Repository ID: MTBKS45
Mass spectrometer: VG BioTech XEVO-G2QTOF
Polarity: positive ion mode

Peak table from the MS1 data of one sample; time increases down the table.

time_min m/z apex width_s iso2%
10.89 693.612 3.5e2 2 -
10.89 502.371 2.9e2 2 -
10.89 284.914 5.7e2 1 -
10.89 570.607 5.1e2 2 -
10.90 131.533 2.6e2 2 -
10.90 571.604 5.0e2 1 -
10.90 112.518 3.4e2 1 -
10.90 136.022 3.1e2 1 -
10.90 361.222 3.0e2 1 -
10.91 614.478 2.9e2 1 -
10.91 182.962 5.0e2 2 -
10.91 502.379 3.2e2 1 -
10.91 284.909 3.2e2 2 -
10.91 236.169 2.9e2 1 -
10.91 251.183 4.9e2 1 -
10.91 640.279 3.4e2 3 -
10.92 600.637 3.0e2 1 -
10.92 187.132 3.0e2 2 -
10.92 136.021 4.2e2 1 -
10.92 146.980 3.6e2 1 -
10.92 171.138 3.5e2 1 -
10.93 354.288 4.9e2 2 -
10.93 279.087 4.1e2 1 -
10.93 205.086 3.4e2 4 -
10.93 281.189 3.7e2 1 -
10.93 658.524 3.7e2 1 -
10.93 214.094 2.8e2 1 -
10.93 391.286 6.0e2 1 -
10.93 502.366 2.8e2 1 -
10.93 377.320 2.7e2 1 -
10.93 391.281 5.7e2 2 -
10.93 282.278 5.1e2 1 -
10.93 643.234 2.9e2 1 -
10.94 271.188 3.0e2 1 -
10.94 570.454 5.6e2 1 -
10.94 526.436 5.4e2 1 -
10.94 223.992 3.6e2 2 -
10.94 284.908 3.4e2 1 -
10.94 502.374 3.3e2 1 -
10.94 111.116 4.0e2 1 -
